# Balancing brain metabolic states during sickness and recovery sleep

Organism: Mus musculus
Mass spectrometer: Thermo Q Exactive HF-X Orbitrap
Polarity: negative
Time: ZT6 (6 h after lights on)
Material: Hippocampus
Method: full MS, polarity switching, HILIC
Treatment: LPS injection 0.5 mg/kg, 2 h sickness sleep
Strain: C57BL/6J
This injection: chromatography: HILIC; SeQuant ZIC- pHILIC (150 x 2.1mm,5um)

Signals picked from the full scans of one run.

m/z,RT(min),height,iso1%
143.1076,18.80,3.3e6,-
87.0451,18.80,3.1e6,-
174.0408,18.80,2.0e6,-
73.0294,18.80,1.8e6,-
115.0763,18.81,4.6e6,-
374.8785,18.81,1.6e6,-
234.9358,18.81,1.6e6,-
171.1391,18.81,1.5e6,-
216.9252,18.83,1.0e6,-
156.9498,18.83,2.6e5,-
174.9747,18.85,8.2e5,-
89.0244,18.87,1.0e6,-
129.0920,18.91,2.4e6,-
109.0406,18.93,7.0e5,-
550.8428,18.93,5.6e5,-
171.1390,18.96,1.5e6,-
93.0013,18.96,1.0e6,-
216.9252,18.96,8.2e5,-
138.0195,18.98,3.5e6,-
174.0408,18.98,2.6e6,-
174.9530,19.02,5.6e5,-
157.1233,19.04,4.4e6,-
121.0294,19.04,4.2e6,-
93.0345,19.04,4.0e6,-
143.1076,19.04,3.2e6,-
73.0294,19.04,2.1e6,-
94.9907,19.04,1.3e6,-
392.8769,19.04,1.3e6,-
115.0763,19.06,4.5e6,-
94.9805,19.06,4.5e6,-
101.0243,19.06,7.2e5,-
89.0244,19.08,1.2e6,-
146.0458,19.08,3.2e5,-
174.0408,19.10,2.7e6,-
179.0560,19.10,1.2e6,-
134.0471,19.10,9.7e5,-
102.0559,19.10,6.5e5,-
98.0246,19.10,5.1e5,-
96.9600,19.10,3.0e5,-
334.8487,19.10,2.9e5,14
94.9929,19.12,9.6e5,-
352.8591,19.12,3.2e5,14
265.1478,19.13,1.0e6,19
394.8844,19.13,3.0e5,-
115.0400,19.17,9.1e5,-
143.1076,19.19,3.1e6,-
93.0345,19.21,3.8e6,-
234.9234,19.23,2.9e6,-
196.9385,19.23,2.6e6,-
129.0920,19.23,2.3e6,-
265.1478,19.23,1.6e6,-
171.1390,19.23,1.6e6,-
212.9125,19.23,6.5e5,-
311.1686,19.23,6.1e5,-
264.1604,19.23,4.3e5,17
330.9112,19.23,4.0e5,-
339.1997,19.23,3.0e5,21
84.0090,19.25,1.3e6,-
252.9340,19.25,1.2e6,-
325.1842,19.25,6.3e5,21
112.0515,19.27,1.6e6,-
312.9007,19.27,2.9e5,-
78.9590,19.31,7.9e5,-
235.1213,19.31,3.1e5,-
138.0196,19.34,3.4e6,-
143.1076,19.34,3.0e6,-
129.0920,19.34,2.5e6,-
73.0295,19.34,2.0e6,-
89.0244,19.34,9.5e5,3
135.9450,19.34,6.3e5,-
170.9968,19.34,3.5e5,-
87.0451,19.36,3.1e6,-
96.9695,19.36,1.9e6,-
205.1597,19.36,6.8e5,14
105.9358,19.36,4.6e5,-
248.9732,19.38,1.1e6,-
233.1910,19.38,3.3e5,17
78.9590,19.44,5.4e5,-
194.9058,19.46,3.8e6,-
172.9578,19.46,6.3e5,-
195.9057,19.48,5.6e5,-
117.9286,19.50,7.9e5,-
138.0195,19.55,3.5e6,-
96.9695,19.55,1.9e6,-
272.8831,19.55,6.9e5,-
112.9855,19.55,6.7e5,-
141.0112,19.55,4.3e5,10
143.9155,19.55,3.5e5,-
114.9340,19.55,3.2e5,-
101.0607,19.57,4.1e6,-
78.9590,19.57,5.9e5,-
143.1076,19.59,3.1e6,-
89.0244,19.59,1.1e6,3
121.0294,19.65,4.0e6,-
93.0345,19.65,3.7e6,-
133.0141,19.67,4.0e5,-
157.1233,19.69,4.4e6,-
121.0294,19.69,4.2e6,-
93.0345,19.69,3.7e6,-
143.1076,19.69,3.2e6,-
